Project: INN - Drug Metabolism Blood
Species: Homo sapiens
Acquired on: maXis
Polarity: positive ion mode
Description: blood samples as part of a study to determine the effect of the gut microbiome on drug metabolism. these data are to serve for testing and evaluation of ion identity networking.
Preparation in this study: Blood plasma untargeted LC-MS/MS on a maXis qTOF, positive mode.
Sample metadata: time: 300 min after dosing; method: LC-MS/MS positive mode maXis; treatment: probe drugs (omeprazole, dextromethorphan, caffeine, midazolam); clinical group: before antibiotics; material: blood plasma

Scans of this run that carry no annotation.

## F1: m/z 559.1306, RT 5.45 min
m/z=559.1301, i=100 / m/z=301.2117, i=83 / m/z=281.1705, i=25 / m/z=519.2672, i=8 / m/z=302.2123, i=7 / m/z=303.2172, i=6 / m/z=543.4036, i=5 / m/z=373.0879, i=4 / m/z=556.3622, i=4 / m/z=337.2327, i=4 / m/z=357.0739, i=4 / m/z=401.1367, i=4 / m/z=557.3893, i=4 / m/z=311.2068, i=3 / m/z=447.3271, i=3 / m/z=284.1953, i=3 / m/z=500.1197, i=3 / m/z=130.0361, i=3

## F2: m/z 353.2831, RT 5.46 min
m/z=331.3023, i=100 / m/z=332.2997, i=29 / m/z=314.3008, i=20 / m/z=131.0875, i=14 / m/z=77.0022, i=12 / m/z=165.0916, i=12 / m/z=295.2679, i=11 / m/z=147.0911, i=10 / m/z=101.0420, i=9 / m/z=350.1897, i=8 / m/z=313.2854, i=8 / m/z=333.3058, i=7 / m/z=117.0745, i=7 / m/z=275.2412, i=7 / m/z=351.2635, i=7 / m/z=329.1770, i=6 / m/z=89.0416, i=6 / m/z=75.0251, i=5

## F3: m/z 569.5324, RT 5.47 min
m/z=569.5369, i=100 / m/z=566.5612, i=6 / m/z=549.4545, i=6 / m/z=301.3094, i=5 / m/z=551.5228, i=5 / m/z=328.3414, i=4 / m/z=89.0479, i=4 / m/z=282.2940, i=4 / m/z=567.5655, i=4 / m/z=331.3176, i=3 / m/z=324.2838, i=3 / m/z=102.0455, i=3 / m/z=432.6683, i=3 / m/z=515.3301, i=3 / m/z=552.5128, i=3 / m/z=283.2642, i=3 / m/z=373.3012, i=3 / m/z=311.3188, i=2

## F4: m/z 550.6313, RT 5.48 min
m/z=550.6298, i=100 / m/z=513.3521, i=12 / m/z=355.0631, i=11 / m/z=505.3404, i=9 / m/z=168.1107, i=9 / m/z=128.9502, i=8 / m/z=232.1323, i=8 / m/z=80.9465, i=8 / m/z=146.0905, i=8 / m/z=371.0643, i=8 / m/z=515.3123, i=7 / m/z=533.4651, i=6 / m/z=381.9874, i=6 / m/z=515.4370, i=6 / m/z=432.8484, i=6 / m/z=274.2744, i=6 / m/z=493.9926, i=6 / m/z=529.4848, i=6

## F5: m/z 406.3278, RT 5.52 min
m/z=406.3286, i=100 / m/z=264.2710, i=16 / m/z=360.3334, i=14 / m/z=153.0245, i=11 / m/z=328.2633, i=10 / m/z=90.9772, i=8 / m/z=328.1790, i=7 / m/z=360.1986, i=7 / m/z=362.3232, i=7 / m/z=184.0722, i=6 / m/z=184.8865, i=6 / m/z=367.0668, i=6 / m/z=82.9459, i=5 / m/z=363.2626, i=5 / m/z=361.2563, i=5

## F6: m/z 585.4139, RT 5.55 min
m/z=361.2267, i=100 / m/z=585.4096, i=66 / m/z=251.1988, i=32 / m/z=288.1634, i=30 / m/z=366.1844, i=30 / m/z=337.2585, i=29 / m/z=505.2925, i=29 / m/z=300.1558, i=28 / m/z=464.0917, i=28 / m/z=325.2163, i=27 / m/z=427.3690, i=27 / m/z=96.9325, i=26 / m/z=393.6873, i=26 / m/z=583.6914, i=26 / m/z=361.2885, i=24 / m/z=383.3115, i=24 / m/z=546.9733, i=23 / m/z=269.2104, i=23

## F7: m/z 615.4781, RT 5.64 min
m/z=337.2339, i=100 / m/z=338.2372, i=67 / m/z=613.4479, i=41 / m/z=339.2457, i=35 / m/z=571.9227, i=33 / m/z=467.3742, i=32 / m/z=219.9119, i=29 / m/z=391.2841, i=27 / m/z=599.4753, i=27 / m/z=612.7219, i=26 / m/z=196.8576, i=26 / m/z=295.2012, i=26 / m/z=491.3816, i=26 / m/z=337.1666, i=25 / m/z=342.7911, i=23 / m/z=365.1906, i=23 / m/z=287.9480, i=22 / m/z=455.2696, i=22

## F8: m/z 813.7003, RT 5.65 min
m/z=184.0711, i=100 / m/z=813.6949, i=26 / m/z=185.0723, i=16 / m/z=811.6779, i=8 / m/z=750.5851, i=7 / m/z=660.4257, i=6 / m/z=183.9560, i=5 / m/z=625.0222, i=4 / m/z=545.2973, i=4 / m/z=434.9821, i=4 / m/z=774.5647, i=4 / m/z=385.2498, i=4 / m/z=687.5412, i=4 / m/z=279.0048, i=3 / m/z=507.3159, i=3 / m/z=263.1913, i=3 / m/z=658.5988, i=3 / m/z=455.2843, i=3

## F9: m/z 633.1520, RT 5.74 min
m/z=633.1484, i=100 / m/z=373.1113, i=11 / m/z=223.0606, i=7 / m/z=357.0695, i=6 / m/z=372.1110, i=5 / m/z=299.0651, i=4 / m/z=301.0491, i=3 / m/z=355.0669, i=3 / m/z=631.4397, i=3 / m/z=268.9992, i=2 / m/z=359.0675, i=2 / m/z=630.2294, i=2 / m/z=356.0716, i=2 / m/z=431.1014, i=2 / m/z=616.9046, i=2 / m/z=268.8194, i=2 / m/z=138.9074, i=2 / m/z=226.0400, i=2

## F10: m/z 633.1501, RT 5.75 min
m/z=633.1478, i=100 / m/z=373.0993, i=7 / m/z=371.0984, i=5 / m/z=223.0623, i=3 / m/z=357.0769, i=3 / m/z=372.1024, i=3 / m/z=355.0689, i=3 / m/z=358.0627, i=2 / m/z=447.1258, i=2 / m/z=374.0962, i=2 / m/z=226.0414, i=2 / m/z=299.0927, i=1 / m/z=300.0559, i=1 / m/z=429.0913, i=1 / m/z=361.0269, i=1 / m/z=301.0732, i=1 / m/z=281.0482, i=1 / m/z=384.6616, i=1

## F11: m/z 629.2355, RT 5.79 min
m/z=331.0998, i=100 / m/z=629.2355, i=56 / m/z=343.0997, i=39 / m/z=332.1096, i=25 / m/z=371.0954, i=7 / m/z=345.0921, i=7 / m/z=223.0640, i=6 / m/z=355.0701, i=6 / m/z=372.0976, i=5 / m/z=377.2867, i=5 / m/z=429.0892, i=5 / m/z=357.0682, i=4 / m/z=373.1110, i=4 / m/z=237.1020, i=4 / m/z=299.1389, i=4 / m/z=343.0589, i=4 / m/z=344.1050, i=4 / m/z=299.0626, i=4

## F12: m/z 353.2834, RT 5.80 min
m/z=353.2837, i=100 / m/z=113.0764, i=18 / m/z=331.2977, i=16 / m/z=99.0846, i=11 / m/z=131.0874, i=9 / m/z=75.0261, i=9 / m/z=250.9918, i=8 / m/z=295.1109, i=7 / m/z=351.1779, i=7 / m/z=83.0863, i=7 / m/z=101.0375, i=7 / m/z=137.0597, i=7 / m/z=308.9556, i=7 / m/z=337.2028, i=7 / m/z=332.0773, i=6 / m/z=349.3104, i=6 / m/z=147.0810, i=6 / m/z=182.9814, i=6

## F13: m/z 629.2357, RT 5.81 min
m/z=331.1036, i=100 / m/z=343.1025, i=47 / m/z=629.2353, i=47 / m/z=332.1034, i=16 / m/z=344.1027, i=9 / m/z=333.1130, i=4 / m/z=513.4064, i=3

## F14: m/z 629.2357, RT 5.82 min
m/z=331.1032, i=100 / m/z=629.2394, i=72 / m/z=343.1026, i=45 / m/z=332.1066, i=15 / m/z=371.1027, i=11 / m/z=356.0750, i=8 / m/z=291.0902, i=6 / m/z=383.1488, i=6 / m/z=372.1085, i=6 / m/z=593.4059, i=6 / m/z=223.0647, i=5 / m/z=195.0994, i=5 / m/z=153.1282, i=5 / m/z=295.8968, i=5 / m/z=595.4295, i=5 / m/z=300.1409, i=5 / m/z=137.0097, i=4 / m/z=627.4580, i=4

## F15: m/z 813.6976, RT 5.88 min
m/z=184.0714, i=100 / m/z=813.6861, i=23 / m/z=185.0726, i=10 / m/z=725.9714, i=5 / m/z=186.0749, i=3 / m/z=718.1328, i=3 / m/z=313.2722, i=3

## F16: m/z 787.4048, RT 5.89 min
m/z=184.0725, i=100 / m/z=617.4796, i=13 / m/z=185.0711, i=9 / m/z=619.4813, i=9 / m/z=331.0990, i=8 / m/z=339.2559, i=8 / m/z=586.2530, i=7 / m/z=156.9482, i=7 / m/z=459.1279, i=6 / m/z=616.7165, i=6 / m/z=608.8624, i=5 / m/z=430.1229, i=5 / m/z=785.6481, i=5 / m/z=341.2123, i=5 / m/z=357.0869, i=5 / m/z=784.6192, i=5 / m/z=375.1364, i=5 / m/z=450.7483, i=5

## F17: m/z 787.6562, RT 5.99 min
m/z=184.0731, i=100 / m/z=619.4852, i=12 / m/z=621.4957, i=11 / m/z=339.2488, i=7 / m/z=125.0004, i=6 / m/z=94.8717, i=6 / m/z=617.4733, i=5 / m/z=711.3514, i=5 / m/z=402.1655, i=5 / m/z=620.5155, i=5 / m/z=742.7867, i=5 / m/z=537.6069, i=5 / m/z=162.0179, i=4 / m/z=654.0850, i=4 / m/z=109.0666, i=4 / m/z=236.2338, i=4 / m/z=614.3710, i=4 / m/z=746.3856, i=4

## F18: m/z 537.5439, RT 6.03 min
m/z=299.3051, i=100 / m/z=537.5441, i=98 / m/z=282.2768, i=92 / m/z=283.2786, i=58 / m/z=281.2940, i=35 / m/z=408.7834, i=19 / m/z=80.9500, i=16 / m/z=300.3092, i=15 / m/z=336.7937, i=12 / m/z=284.8081, i=11 / m/z=535.4357, i=11 / m/z=535.4842, i=11 / m/z=301.3130, i=11 / m/z=82.9481, i=10 / m/z=223.0568, i=10 / m/z=498.3198, i=10 / m/z=242.8447, i=10 / m/z=203.0474, i=10

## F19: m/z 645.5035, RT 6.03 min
m/z=643.4329, i=100 / m/z=403.3583, i=81 / m/z=643.4645, i=80 / m/z=355.0671, i=68 / m/z=423.1943, i=64 / m/z=347.1071, i=63 / m/z=211.0943, i=61 / m/z=133.9816, i=59 / m/z=265.8778, i=59 / m/z=478.9108, i=58 / m/z=417.6986, i=56 / m/z=480.0273, i=54 / m/z=457.3528, i=53 / m/z=207.1002, i=51 / m/z=221.0289, i=51 / m/z=337.8857, i=49 / m/z=385.2207, i=49 / m/z=641.5389, i=49

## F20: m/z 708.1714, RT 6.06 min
m/z=708.1667, i=100 / m/z=357.0619, i=7 / m/z=169.0545, i=3 / m/z=138.9019, i=3 / m/z=373.1028, i=3 / m/z=557.1772, i=3 / m/z=446.1384, i=3 / m/z=221.0604, i=3 / m/z=247.8485, i=3 / m/z=285.0082, i=3 / m/z=350.9324, i=3 / m/z=359.0647, i=3 / m/z=272.9586, i=3 / m/z=697.1282, i=3 / m/z=448.1019, i=2 / m/z=532.9589, i=2 / m/z=366.2658, i=2 / m/z=372.1074, i=2

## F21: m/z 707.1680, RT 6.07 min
m/z=707.1677, i=100 / m/z=373.0965, i=2 / m/z=446.1190, i=2 / m/z=357.0658, i=2 / m/z=372.0995, i=2 / m/z=299.0741, i=2 / m/z=374.0931, i=2 / m/z=301.0542, i=1 / m/z=192.0039, i=1 / m/z=223.0656, i=1 / m/z=355.0554, i=1 / m/z=375.0827, i=1 / m/z=167.0498, i=1 / m/z=282.0489, i=1 / m/z=371.1092, i=1 / m/z=361.0334, i=1 / m/z=432.0861, i=1 / m/z=620.4109, i=1

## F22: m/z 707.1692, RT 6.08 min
m/z=707.1695, i=100 / m/z=373.0978, i=4 / m/z=355.0707, i=4 / m/z=371.0987, i=3 / m/z=357.0653, i=3 / m/z=356.0742, i=2 / m/z=372.0984, i=2 / m/z=374.1031, i=2 / m/z=447.1256, i=2 / m/z=430.0899, i=1 / m/z=342.0197, i=1 / m/z=445.1217, i=1 / m/z=361.0278, i=1 / m/z=446.1116, i=1 / m/z=225.0629, i=1 / m/z=224.0597, i=1 / m/z=287.0024, i=1 / m/z=429.0889, i=1

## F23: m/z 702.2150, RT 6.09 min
m/z=371.0998, i=100 / m/z=355.0688, i=82 / m/z=356.0687, i=73 / m/z=223.0621, i=63 / m/z=372.1016, i=60 / m/z=297.0846, i=54 / m/z=299.0562, i=42 / m/z=281.0505, i=33 / m/z=445.1310, i=33 / m/z=373.0966, i=33 / m/z=225.0431, i=31 / m/z=429.0899, i=31 / m/z=341.0182, i=31 / m/z=430.0908, i=31 / m/z=359.0286, i=30 / m/z=357.0674, i=30 / m/z=285.0105, i=18 / m/z=446.1121, i=17

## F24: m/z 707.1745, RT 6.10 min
m/z=707.1688, i=100 / m/z=431.0841, i=4 / m/z=644.0085, i=3 / m/z=372.0934, i=3 / m/z=447.1124, i=3 / m/z=705.4823, i=3 / m/z=217.1516, i=3 / m/z=703.4414, i=2 / m/z=614.4097, i=2 / m/z=489.7464, i=2 / m/z=589.3313, i=2 / m/z=463.3256, i=2 / m/z=650.2534, i=2 / m/z=650.3074, i=2 / m/z=445.0811, i=2 / m/z=511.7834, i=2 / m/z=566.8725, i=2 / m/z=299.0634, i=2

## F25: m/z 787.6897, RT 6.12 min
m/z=184.0734, i=100 / m/z=619.4878, i=24 / m/z=253.1368, i=9 / m/z=621.5000, i=8 / m/z=497.2881, i=8 / m/z=559.5071, i=8 / m/z=560.5239, i=8 / m/z=185.0818, i=7 / m/z=785.2006, i=6 / m/z=750.7734, i=6 / m/z=605.9958, i=6 / m/z=547.2470, i=6 / m/z=185.1494, i=6 / m/z=360.0341, i=6 / m/z=632.0607, i=6 / m/z=323.2456, i=5 / m/z=434.1113, i=5 / m/z=391.9616, i=5

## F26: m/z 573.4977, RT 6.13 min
m/z=573.4977, i=100 / m/z=173.1529, i=16 / m/z=189.1122, i=12 / m/z=329.8265, i=12 / m/z=571.4366, i=9 / m/z=369.2549, i=9 / m/z=418.7432, i=9 / m/z=175.0351, i=9 / m/z=329.0564, i=9 / m/z=494.1141, i=8 / m/z=205.8856, i=8 / m/z=335.8157, i=8 / m/z=355.1099, i=7 / m/z=406.8817, i=7 / m/z=377.3323, i=7 / m/z=485.2791, i=7 / m/z=528.7961, i=7 / m/z=80.9464, i=7

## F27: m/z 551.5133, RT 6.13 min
m/z=298.3436, i=100 / m/z=296.2607, i=48 / m/z=155.1052, i=41 / m/z=531.0289, i=39 / m/z=298.2657, i=36 / m/z=533.4589, i=35 / m/z=311.9360, i=34 / m/z=226.9530, i=33 / m/z=516.4409, i=31 / m/z=189.9035, i=30 / m/z=308.0697, i=29 / m/z=517.7139, i=28 / m/z=212.9333, i=28 / m/z=346.9174, i=27 / m/z=153.0504, i=26 / m/z=272.8483, i=26 / m/z=300.8055, i=26 / m/z=281.2952, i=25

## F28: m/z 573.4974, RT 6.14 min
m/z=573.4965, i=100 / m/z=218.8591, i=16 / m/z=255.0831, i=14 / m/z=243.1756, i=14 / m/z=281.2530, i=14 / m/z=80.9497, i=13 / m/z=200.8049, i=11 / m/z=487.7528, i=10 / m/z=314.2960, i=10 / m/z=384.9363, i=10 / m/z=258.8167, i=10 / m/z=270.0031, i=10 / m/z=404.8306, i=10 / m/z=498.7144, i=10 / m/z=559.4857, i=10 / m/z=391.3416, i=9 / m/z=522.1380, i=9 / m/z=441.2828, i=9

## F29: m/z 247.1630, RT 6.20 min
m/z=124.0858, i=100 / m/z=125.0898, i=18 / m/z=80.9464, i=14 / m/z=189.1124, i=11 / m/z=206.1432, i=9 / m/z=152.9645, i=6 / m/z=229.1437, i=6 / m/z=190.1174, i=6 / m/z=123.9109, i=5 / m/z=204.8600, i=5 / m/z=125.0466, i=4 / m/z=184.8805, i=4

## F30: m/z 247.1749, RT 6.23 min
m/z=124.0866, i=100 / m/z=148.0867, i=21 / m/z=206.1394, i=17 / m/z=80.9496, i=13 / m/z=90.9774, i=6 / m/z=189.1114, i=5 / m/z=206.9396, i=5 / m/z=165.1129, i=5 / m/z=126.1021, i=4 / m/z=229.0838, i=4 / m/z=237.8844, i=4

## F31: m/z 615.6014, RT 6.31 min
m/z=529.9849, i=100 / m/z=487.1326, i=89 / m/z=605.2576, i=86 / m/z=576.3644, i=82 / m/z=381.1874, i=80 / m/z=349.1794, i=77 / m/z=443.3963, i=77 / m/z=536.4194, i=75 / m/z=475.9899, i=73 / m/z=552.4128, i=70 / m/z=599.8505, i=68 / m/z=395.9473, i=66 / m/z=256.8254, i=61 / m/z=260.8183, i=57 / m/z=191.1400, i=55 / m/z=574.9953, i=55 / m/z=81.0339, i=52 / m/z=477.1998, i=52

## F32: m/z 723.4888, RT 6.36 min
m/z=685.4374, i=100 / m/z=663.4603, i=20 / m/z=686.4462, i=18 / m/z=664.4599, i=13 / m/z=607.3973, i=12 / m/z=495.2630, i=7 / m/z=551.3234, i=6 / m/z=439.1999, i=4 / m/z=721.5497, i=4 / m/z=383.1434, i=4 / m/z=686.3786, i=4 / m/z=663.3773, i=4 / m/z=687.4390, i=4 / m/z=178.9003, i=3

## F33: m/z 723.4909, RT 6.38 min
m/z=685.4358, i=100 / m/z=686.4393, i=30 / m/z=663.4529, i=18 / m/z=607.3915, i=16 / m/z=664.4604, i=10 / m/z=495.2601, i=9 / m/z=608.3926, i=5 / m/z=552.3430, i=5 / m/z=551.3347, i=5 / m/z=687.4455, i=5 / m/z=496.2702, i=4 / m/z=439.2076, i=3

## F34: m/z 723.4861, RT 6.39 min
m/z=685.4347, i=100 / m/z=663.4592, i=33 / m/z=686.4402, i=27 / m/z=664.4626, i=18 / m/z=495.2665, i=13 / m/z=607.3900, i=13 / m/z=551.3270, i=11 / m/z=665.4605, i=5 / m/z=439.1980, i=5 / m/z=608.3887, i=5 / m/z=496.2641, i=4 / m/z=687.4510, i=4 / m/z=383.1378, i=4

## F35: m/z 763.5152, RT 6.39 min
m/z=101.0704, i=100 / m/z=136.0480, i=14 / m/z=619.0120, i=13 / m/z=412.8095, i=13 / m/z=479.0110, i=13 / m/z=760.6077, i=12 / m/z=286.8490, i=12 / m/z=409.8123, i=12 / m/z=342.7647, i=11 / m/z=364.9608, i=10 / m/z=378.9228, i=10 / m/z=184.0789, i=10 / m/z=663.4506, i=9 / m/z=227.9669, i=9 / m/z=365.9816, i=9 / m/z=535.8622, i=9 / m/z=685.4325, i=9 / m/z=431.0877, i=9

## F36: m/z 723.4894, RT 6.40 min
m/z=685.4354, i=100 / m/z=663.4518, i=36 / m/z=686.4385, i=33 / m/z=607.3894, i=10 / m/z=664.4519, i=9 / m/z=665.4627, i=6 / m/z=551.3356, i=6 / m/z=552.3275, i=5 / m/z=495.2635, i=5 / m/z=687.4436, i=4 / m/z=496.2658, i=4 / m/z=608.3872, i=4

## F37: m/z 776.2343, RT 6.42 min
m/z=371.0974, i=100 / m/z=355.0702, i=88 / m/z=223.0628, i=64 / m/z=299.0611, i=47 / m/z=429.0902, i=47 / m/z=736.5338, i=47 / m/z=447.1142, i=39 / m/z=446.1276, i=33 / m/z=207.0330, i=32 / m/z=445.1404, i=31 / m/z=281.0532, i=28 / m/z=341.0161, i=27 / m/z=356.0645, i=27 / m/z=359.0259, i=24 / m/z=224.0581, i=22 / m/z=297.0855, i=21 / m/z=776.2267, i=21 / m/z=225.0411, i=20

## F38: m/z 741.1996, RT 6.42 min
m/z=299.0608, i=100 / m/z=685.4323, i=46 / m/z=281.0484, i=40 / m/z=300.0706, i=37 / m/z=149.0429, i=37 / m/z=429.0896, i=27 / m/z=505.0960, i=26 / m/z=282.0497, i=23 / m/z=504.1089, i=20 / m/z=355.0755, i=20 / m/z=239.0936, i=17 / m/z=325.1192, i=16 / m/z=503.0929, i=15 / m/z=431.0807, i=14 / m/z=446.9715, i=14 / m/z=686.4411, i=14 / m/z=80.0500, i=13 / m/z=356.0349, i=13

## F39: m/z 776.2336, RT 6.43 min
m/z=371.1027, i=100 / m/z=355.0682, i=77 / m/z=372.0966, i=43 / m/z=299.0589, i=42 / m/z=445.1146, i=35 / m/z=356.0706, i=32 / m/z=359.0298, i=29 / m/z=373.0946, i=25 / m/z=223.0639, i=24 / m/z=429.0876, i=23 / m/z=357.0636, i=21 / m/z=281.0511, i=19 / m/z=285.0130, i=18 / m/z=167.0549, i=17 / m/z=225.0429, i=16 / m/z=224.0659, i=15 / m/z=430.0921, i=11 / m/z=297.0831, i=11

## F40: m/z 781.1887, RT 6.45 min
m/z=781.1890, i=100 / m/z=372.0974, i=10 / m/z=371.1017, i=10 / m/z=357.0739, i=6 / m/z=373.0934, i=5 / m/z=298.0819, i=5 / m/z=355.0676, i=4 / m/z=356.0721, i=4 / m/z=431.0884, i=3 / m/z=241.0905, i=3 / m/z=432.0859, i=3 / m/z=286.0083, i=3 / m/z=374.0992, i=3 / m/z=223.0607, i=2 / m/z=361.0285, i=2 / m/z=358.0668, i=2 / m/z=297.0829, i=2 / m/z=341.0225, i=2

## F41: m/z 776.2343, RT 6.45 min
m/z=355.0687, i=100 / m/z=371.1079, i=76 / m/z=372.1009, i=54 / m/z=356.0661, i=37 / m/z=445.1203, i=37 / m/z=373.1021, i=35 / m/z=299.0597, i=34 / m/z=223.0648, i=32 / m/z=281.0523, i=29 / m/z=285.0046, i=28 / m/z=503.1038, i=26 / m/z=297.0824, i=20 / m/z=287.0069, i=16 / m/z=430.0873, i=16 / m/z=447.1109, i=16 / m/z=429.0860, i=15 / m/z=268.9968, i=14 / m/z=282.0540, i=13

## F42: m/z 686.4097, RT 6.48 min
m/z=207.9610, i=100 / m/z=602.6401, i=93 / m/z=665.5539, i=93 / m/z=336.8816, i=80 / m/z=412.9644, i=80 / m/z=515.0019, i=80 / m/z=85.9091, i=73 / m/z=307.0314, i=73 / m/z=378.7347, i=71 / m/z=563.0289, i=71 / m/z=299.1778, i=69 / m/z=484.9012, i=69 / m/z=308.8417, i=67 / m/z=398.1030, i=64 / m/z=450.2735, i=64 / m/z=554.3297, i=64 / m/z=645.4328, i=64 / m/z=432.7018, i=62

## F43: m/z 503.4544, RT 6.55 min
m/z=503.4578, i=100 / m/z=80.9494, i=30 / m/z=197.1180, i=14 / m/z=187.9951, i=10 / m/z=107.9670, i=10 / m/z=165.9238, i=10 / m/z=460.2574, i=9 / m/z=482.9327, i=9 / m/z=208.8947, i=9 / m/z=198.8612, i=8 / m/z=196.8635, i=7 / m/z=336.7625, i=7 / m/z=500.4275, i=7 / m/z=500.9843, i=7 / m/z=501.3070, i=7 / m/z=157.0025, i=7 / m/z=256.8943, i=7 / m/z=293.1592, i=7

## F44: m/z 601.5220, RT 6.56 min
m/z=601.5300, i=100 / m/z=239.1027, i=13 / m/z=249.9020, i=12 / m/z=269.8861, i=11 / m/z=299.1231, i=11 / m/z=198.9870, i=10 / m/z=123.0545, i=10 / m/z=162.9045, i=10 / m/z=588.3513, i=10 / m/z=334.2408, i=9 / m/z=359.1828, i=9 / m/z=372.7490, i=9 / m/z=377.1927, i=9 / m/z=332.8653, i=9 / m/z=557.5023, i=9 / m/z=300.1314, i=9 / m/z=412.1667, i=9 / m/z=178.8954, i=8

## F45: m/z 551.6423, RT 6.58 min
m/z=80.9476, i=100 / m/z=239.9609, i=77 / m/z=247.8478, i=72 / m/z=295.8883, i=72 / m/z=368.6974, i=72 / m/z=454.9556, i=70 / m/z=133.9822, i=68 / m/z=209.0803, i=68 / m/z=382.3091, i=65 / m/z=396.8081, i=61 / m/z=384.9606, i=60 / m/z=336.0008, i=58 / m/z=380.9765, i=56 / m/z=536.8062, i=53 / m/z=125.0530, i=51 / m/z=472.8976, i=51 / m/z=489.3883, i=51 / m/z=343.2250, i=49

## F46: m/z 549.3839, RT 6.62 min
m/z=547.4243, i=100 / m/z=192.9051, i=78 / m/z=392.4803, i=78 / m/z=402.2046, i=74 / m/z=272.9757, i=69 / m/z=311.3030, i=59 / m/z=140.9012, i=57 / m/z=245.0318, i=57 / m/z=367.0564, i=56 / m/z=542.9766, i=54 / m/z=80.9475, i=50 / m/z=208.8926, i=48 / m/z=463.2748, i=46 / m/z=547.5103, i=44 / m/z=196.8564, i=43 / m/z=318.1301, i=43 / m/z=209.8931, i=39 / m/z=286.8458, i=39

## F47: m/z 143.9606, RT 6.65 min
m/z=121.9654, i=100 / m/z=131.9596, i=33 / m/z=115.9630, i=22 / m/z=116.9711, i=19 / m/z=99.0793, i=11 / m/z=132.9650, i=8 / m/z=116.9514, i=5

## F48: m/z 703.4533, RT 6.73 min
m/z=703.4502, i=100 / m/z=474.2274, i=16 / m/z=643.9980, i=12 / m/z=196.8708, i=10 / m/z=462.6971, i=10 / m/z=623.9586, i=10 / m/z=355.2760, i=9 / m/z=206.8905, i=9 / m/z=643.1064, i=9 / m/z=276.1633, i=9 / m/z=297.0963, i=9 / m/z=184.8988, i=8 / m/z=370.0829, i=8 / m/z=504.3039, i=8 / m/z=80.9493, i=8 / m/z=685.3715, i=8 / m/z=701.4163, i=8 / m/z=503.4598, i=8

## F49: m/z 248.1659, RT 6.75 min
m/z=124.0861, i=100 / m/z=80.9461, i=15 / m/z=165.1120, i=13 / m/z=125.0902, i=7 / m/z=221.9198, i=5 / m/z=148.0836, i=5 / m/z=193.1188, i=5 / m/z=82.9444, i=3

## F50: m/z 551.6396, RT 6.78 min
m/z=551.6331, i=100 / m/z=298.3478, i=12 / m/z=310.1347, i=12 / m/z=90.9762, i=11 / m/z=303.9246, i=11 / m/z=325.1602, i=10 / m/z=82.9433, i=10 / m/z=512.9911, i=10 / m/z=153.0244, i=9 / m/z=370.0051, i=9 / m/z=150.0264, i=9 / m/z=380.2010, i=9 / m/z=473.3411, i=9 / m/z=322.8008, i=9 / m/z=414.8483, i=9 / m/z=276.8468, i=8 / m/z=385.1625, i=8 / m/z=532.3476, i=8

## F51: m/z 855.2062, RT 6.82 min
m/z=855.2107, i=100 / m/z=355.0714, i=11 / m/z=371.1000, i=10 / m/z=372.1016, i=10 / m/z=357.0699, i=8 / m/z=851.2686, i=7 / m/z=341.1961, i=7 / m/z=430.1141, i=7 / m/z=332.9766, i=6 / m/z=716.8199, i=6 / m/z=408.9344, i=6 / m/z=172.9759, i=6 / m/z=542.0378, i=5 / m/z=446.1029, i=5 / m/z=358.9162, i=5 / m/z=370.3048, i=5 / m/z=507.1084, i=5 / m/z=278.8303, i=5

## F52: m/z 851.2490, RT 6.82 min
m/z=355.0686, i=100 / m/z=429.0882, i=53 / m/z=371.1044, i=48 / m/z=372.1042, i=46 / m/z=281.0522, i=45 / m/z=341.0172, i=36 / m/z=356.0710, i=28 / m/z=223.0617, i=27 / m/z=207.0275, i=24 / m/z=503.1009, i=23 / m/z=299.0616, i=23 / m/z=445.1136, i=22 / m/z=285.0065, i=21 / m/z=816.2348, i=21 / m/z=90.9799, i=20 / m/z=373.1143, i=20 / m/z=762.8162, i=20 / m/z=372.7673, i=20

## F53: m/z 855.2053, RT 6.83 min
m/z=855.2054, i=100 / m/z=355.0690, i=11 / m/z=371.1055, i=6 / m/z=356.0674, i=5 / m/z=357.0656, i=5 / m/z=429.0886, i=4 / m/z=372.0950, i=4 / m/z=373.0951, i=3 / m/z=447.1112, i=3 / m/z=445.1225, i=3 / m/z=285.0003, i=3 / m/z=641.3566, i=3 / m/z=520.1494, i=3 / m/z=281.0491, i=3 / m/z=342.0154, i=3 / m/z=341.0120, i=2 / m/z=551.9453, i=2 / m/z=286.0099, i=2

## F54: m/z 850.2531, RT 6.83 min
m/z=371.1035, i=100 / m/z=355.0666, i=88 / m/z=223.0615, i=70 / m/z=356.0701, i=51 / m/z=357.0683, i=50 / m/z=445.1101, i=49 / m/z=281.0496, i=43 / m/z=372.1039, i=34 / m/z=359.0309, i=33 / m/z=297.0756, i=32 / m/z=446.1244, i=31 / m/z=431.0897, i=29 / m/z=149.0408, i=20 / m/z=302.0610, i=19 / m/z=430.0944, i=19 / m/z=361.0233, i=19 / m/z=342.0193, i=18 / m/z=373.0919, i=18

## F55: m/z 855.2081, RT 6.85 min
m/z=855.2059, i=100 / m/z=372.1033, i=14 / m/z=356.0677, i=11 / m/z=355.0688, i=5 / m/z=373.1078, i=5 / m/z=371.1088, i=5 / m/z=300.0630, i=5 / m/z=341.0071, i=5 / m/z=374.0979, i=4 / m/z=447.1206, i=4 / m/z=357.0568, i=4 / m/z=431.0901, i=3 / m/z=253.1125, i=3 / m/z=299.0788, i=3 / m/z=415.0408, i=3 / m/z=225.0594, i=3 / m/z=429.1064, i=3 / m/z=430.0852, i=3

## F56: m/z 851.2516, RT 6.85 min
m/z=355.0691, i=100 / m/z=371.1022, i=94 / m/z=445.1187, i=43 / m/z=372.1042, i=25 / m/z=357.0653, i=23 / m/z=373.0969, i=23 / m/z=223.0631, i=22 / m/z=356.0651, i=22 / m/z=281.0504, i=18 / m/z=300.0589, i=17 / m/z=299.0647, i=16 / m/z=341.0148, i=15 / m/z=429.0496, i=14 / m/z=225.0405, i=13 / m/z=417.0346, i=12 / m/z=429.0803, i=12 / m/z=430.0914, i=11 / m/z=375.1012, i=11

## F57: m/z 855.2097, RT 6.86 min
m/z=855.2080, i=100 / m/z=371.0988, i=17 / m/z=355.0603, i=8 / m/z=223.0687, i=7 / m/z=357.0625, i=6 / m/z=447.1218, i=5 / m/z=363.0417, i=5 / m/z=853.5894, i=5 / m/z=356.0564, i=5 / m/z=445.1162, i=4 / m/z=373.1121, i=4 / m/z=431.0904, i=4 / m/z=730.7402, i=4 / m/z=817.0408, i=4 / m/z=297.0746, i=4 / m/z=372.1064, i=4 / m/z=673.9886, i=4 / m/z=301.0601, i=4

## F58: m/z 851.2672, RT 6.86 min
m/z=356.0678, i=100 / m/z=299.0602, i=92 / m/z=445.1172, i=85 / m/z=355.0726, i=70 / m/z=357.0635, i=59 / m/z=282.0449, i=54 / m/z=849.4277, i=54 / m/z=373.0977, i=49 / m/z=266.9966, i=48 / m/z=687.7219, i=46 / m/z=223.0634, i=45 / m/z=503.1026, i=44 / m/z=372.0942, i=42 / m/z=225.0336, i=40 / m/z=447.1140, i=39 / m/z=281.0580, i=38 / m/z=337.0954, i=36 / m/z=738.9531, i=36

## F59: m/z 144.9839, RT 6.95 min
m/z=121.9655, i=100 / m/z=131.9578, i=31 / m/z=144.9833, i=25 / m/z=123.9645, i=12 / m/z=116.9489, i=10 / m/z=103.9542, i=5

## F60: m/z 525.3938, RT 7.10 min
m/z=525.3897, i=100 / m/z=523.5970, i=16 / m/z=508.4153, i=11 / m/z=177.0735, i=10 / m/z=190.9033, i=10 / m/z=351.2494, i=10 / m/z=240.2373, i=10 / m/z=162.9984, i=9 / m/z=201.8629, i=9 / m/z=380.7988, i=9 / m/z=282.1699, i=8 / m/z=409.2448, i=8 / m/z=206.8860, i=7 / m/z=505.0060, i=7 / m/z=327.9658, i=7 / m/z=465.9787, i=7 / m/z=252.1762, i=7 / m/z=477.9019, i=7
